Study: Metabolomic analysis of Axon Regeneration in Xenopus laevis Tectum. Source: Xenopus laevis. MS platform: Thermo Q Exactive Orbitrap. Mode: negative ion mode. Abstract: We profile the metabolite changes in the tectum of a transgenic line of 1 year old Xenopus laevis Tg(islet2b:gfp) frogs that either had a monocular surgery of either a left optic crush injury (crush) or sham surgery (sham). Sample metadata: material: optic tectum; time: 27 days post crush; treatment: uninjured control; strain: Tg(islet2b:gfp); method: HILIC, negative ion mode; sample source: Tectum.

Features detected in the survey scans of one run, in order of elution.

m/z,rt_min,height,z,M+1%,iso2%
156.0559,3.90,2.9e4,-,-,-
182.0220,3.90,6.5e3,-,-,-
87.7312,3.90,5.8e3,-,-,-
172.9406,3.90,4.4e3,-,-,-
191.9305,3.90,4.1e3,-,-,-
206.7890,3.90,3.3e3,-,-,-
212.8345,3.92,3.5e3,-,-,-
113.9888,3.92,3.4e3,-,-,-
89.0232,3.94,4.2e3,-,-,-
187.8390,3.94,3.0e3,-,-,-
189.9311,3.97,7.0e4,-,-,-
155.9697,3.97,5.1e4,-,-,-
172.0837,3.97,5.0e4,-,-,-
91.0040,3.97,3.8e4,-,-,-
441.6818,3.97,3.6e4,-,-,-
107.9927,3.97,3.1e4,-,-,-
224.8035,3.97,3.0e4,-,-,-
270.0655,3.97,2.7e4,-,-,-
139.0011,3.97,2.6e4,-,-,-
236.0960,3.97,2.5e4,-,-,-
118.0135,3.97,2.0e4,-,-,-
107.9847,3.97,1.4e4,-,-,-
263.1154,3.97,1.3e4,-,-,-
594.3228,3.97,1.3e4,-,-,-
179.8412,3.97,1.2e4,-,-,-
224.0772,3.97,1.1e4,-,-,-
231.0710,3.97,1.0e4,-,-,-
118.9298,3.97,9.2e3,-,-,-
288.0884,3.97,9.2e3,-,-,-
258.0539,3.97,7.6e3,-,-,-
350.0082,3.97,7.5e3,-,-,-
348.0106,3.97,6.4e3,-,-,-
211.0584,3.97,5.7e3,-,-,-
273.8274,3.97,5.4e3,-,-,-
299.1001,3.97,4.8e3,-,-,-
268.0612,3.97,4.1e3,-,-,-
156.8767,3.97,4.0e3,-,-,-
90.0086,3.97,3.4e3,-,-,-
144.9909,3.99,4.6e4,-,-,-
142.8958,3.99,4.3e4,-,-,-
213.9823,3.99,7.9e3,-,-,-
87.7275,3.99,7.0e3,-,-,-
789.5388,3.99,7.0e3,-,-,-
296.9819,3.99,6.2e3,-,-,-
286.7412,3.99,4.0e3,-,-,-
180.8991,4.02,6.2e4,-,-,-
107.9927,4.02,2.0e4,-,-,-
197.8166,4.02,6.4e3,-,-,-
119.9460,4.02,4.5e3,-,-,-
140.9852,4.02,4.2e3,-,-,-
230.9860,4.02,3.3e3,-,-,-
134.8610,4.04,2.5e4,-,-,-
518.0748,4.04,5.8e3,-,-,-
172.0268,4.04,5.6e3,-,-,-
142.8957,4.06,3.2e4,-,-,-
419.0848,4.06,4.5e3,-,-,-
128.9587,4.08,6.5e4,-,-,-
105.0182,4.08,6.3e4,-,-,-
102.9557,4.08,2.4e4,-,-,-
130.9557,4.08,1.4e4,-,-,-
148.9516,4.09,1.2e4,-,-,-
236.0870,4.11,7.1e4,-,-,-
159.8687,4.11,7.1e4,-,-,-
125.8981,4.11,7.0e4,-,-,-
135.9701,4.11,6.1e4,-,-,-
176.8167,4.11,6.1e4,-,-,-
68.9945,4.11,6.0e4,-,-,-
309.9587,4.11,5.0e4,1,10,19
179.9022,4.11,5.0e4,-,-,-
186.0014,4.11,4.9e4,-,-,-
232.1091,4.11,4.8e4,-,-,-
185.8652,4.11,4.8e4,-,-,-
180.9726,4.11,4.4e4,-,-,-
197.8124,4.11,4.2e4,-,-,-
228.9940,4.11,4.0e4,-,-,-
197.8026,4.11,3.8e4,-,-,-
298.0968,4.11,3.7e4,-,-,-
284.0813,4.11,3.6e4,-,-,-
214.8797,4.11,3.6e4,-,-,-
206.0126,4.11,3.6e4,-,-,-
197.8033,4.11,3.5e4,-,-,-
246.1249,4.11,3.2e4,-,-,-
241.7581,4.11,3.2e4,-,-,-
126.8800,4.11,3.1e4,-,-,-
159.8779,4.11,3.0e4,-,-,-
248.9607,4.11,3.0e4,-,-,-
222.0802,4.11,2.9e4,-,-,-
126.9349,4.11,2.7e4,-,-,-
243.7553,4.11,2.6e4,-,-,-
293.0897,4.11,2.5e4,-,-,-
159.8445,4.11,2.5e4,-,-,-
157.8623,4.11,2.5e4,-,-,-
259.8165,4.11,2.5e4,-,-,-
157.9668,4.11,2.4e4,-,-,-
213.8026,4.11,2.3e4,-,-,-
321.1032,4.11,2.2e4,-,-,-
141.8672,4.11,2.1e4,-,-,-
137.0082,4.11,2.1e4,-,-,-
222.8297,4.11,2.0e4,-,-,-
249.0995,4.11,1.8e4,-,-,-
98.9057,4.11,1.7e4,-,-,-
210.8236,4.11,1.7e4,-,-,-
180.8130,4.11,1.7e4,-,-,-
224.8268,4.11,1.7e4,-,-,-
220.8141,4.11,1.7e4,-,-,-
229.7909,4.11,1.6e4,-,-,-
121.0033,4.11,1.6e4,-,-,-
208.8265,4.11,1.5e4,-,-,-
163.8462,4.11,1.5e4,-,-,-
263.1153,4.11,1.4e4,-,-,-
257.0468,4.11,1.3e4,-,-,-
143.8642,4.11,1.3e4,-,-,-
135.9120,4.11,1.3e4,-,-,-
230.7664,4.11,1.2e4,-,-,-
136.8648,4.11,1.2e4,-,-,-
238.0931,4.11,1.2e4,-,-,-
245.9475,4.11,1.2e4,-,-,-
325.8336,4.11,1.1e4,-,-,-
252.1089,4.11,1.1e4,-,-,-
131.0354,4.11,1.1e4,-,-,-
236.0808,4.11,1.1e4,-,-,-
272.0626,4.11,1.1e4,-,-,-
191.9285,4.11,1.1e4,-,-,-
240.8554,4.11,1.0e4,-,-,-
117.0183,4.11,1.0e4,-,-,-
129.9749,4.11,1.0e4,-,-,-
215.7998,4.11,9.6e3,-,-,-
384.1610,4.11,9.6e3,-,-,-
423.2077,4.11,9.6e3,-,-,-
215.8683,4.11,9.5e3,-,-,-
247.8902,4.11,9.4e3,-,-,-
222.8113,4.11,9.2e3,-,-,-
429.1451,4.11,8.8e3,-,-,-
197.7801,4.11,8.7e3,-,-,-
245.7928,4.11,8.7e3,-,-,-
75.0075,4.11,8.5e3,-,-,-
232.7639,4.11,8.2e3,-,-,-
226.8239,4.11,8.0e3,-,-,-
196.9466,4.11,8.0e3,-,-,-
182.8100,4.11,8.0e3,-,-,-
170.8326,4.11,8.0e3,-,-,-
309.0669,4.11,7.6e3,-,-,-
789.5233,4.11,7.4e3,-,-,-
252.0144,4.11,7.3e3,-,-,-
168.8749,4.11,7.3e3,-,-,-
243.7958,4.11,6.9e3,-,-,-
251.1151,4.11,6.6e3,-,-,-
264.9349,4.11,6.5e3,-,-,-
81.9770,4.11,6.4e3,-,-,-
197.8352,4.11,6.3e3,-,-,-
254.0124,4.11,5.9e3,-,-,-
181.8384,4.11,5.8e3,-,-,-
309.1018,4.11,5.8e3,-,-,-
395.1761,4.11,5.5e3,-,-,-
300.0933,4.11,5.4e3,-,-,-
296.9978,4.11,4.5e3,-,-,-
199.8457,4.11,4.1e3,-,-,-
340.6838,4.11,3.8e3,-,-,-
235.9261,4.13,6.0e4,-,-,-
93.0067,4.13,5.7e4,-,-,-
194.9882,4.13,4.2e4,-,-,-
168.9887,4.13,3.3e4,-,-,-
105.9593,4.13,3.1e4,-,-,-
91.0042,4.13,2.8e4,1,10,-
418.0813,4.13,2.8e4,-,-,-
153.9913,4.13,2.7e4,-,-,-
249.9419,4.13,2.7e4,-,-,-
144.8941,4.13,2.6e4,-,-,-
110.9989,4.13,2.5e4,-,-,-
218.8170,4.13,2.2e4,-,-,-
139.8961,4.13,2.1e4,-,-,-
195.8054,4.13,1.7e4,-,-,-
202.8022,4.13,1.7e4,-,-,-
181.8603,4.13,1.6e4,-,-,-
246.8051,4.13,1.4e4,-,-,-
368.0843,4.13,1.3e4,-,-,-
318.0875,4.13,1.3e4,-,-,-
314.7294,4.13,9.9e3,-,-,-
312.7316,4.13,9.3e3,-,-,-
131.9893,4.13,9.0e3,-,-,-
141.8941,4.13,8.1e3,-,-,-
130.9916,4.13,8.0e3,-,-,-
239.7932,4.13,8.0e3,-,-,-
162.8655,4.13,7.8e3,-,-,-
231.8293,4.13,7.6e3,-,-,-
237.7955,4.13,7.6e3,-,-,-
267.7484,4.13,7.6e3,-,-,-
438.2437,4.13,7.5e3,-,-,-
87.7275,4.13,7.3e3,-,-,-
310.7337,4.13,6.9e3,-,-,-
171.8313,4.13,6.9e3,-,-,-
87.7246,4.13,6.2e3,-,-,-
498.2806,4.13,6.1e3,-,-,-
87.7257,4.13,6.0e3,-,-,-
169.8345,4.13,5.9e3,-,-,-
486.0687,4.13,5.9e3,-,-,-
269.7463,4.13,5.5e3,-,-,-
91.0071,4.13,5.3e3,-,-,-
275.8245,4.13,5.3e3,-,-,-
189.8919,4.13,5.2e3,-,-,-
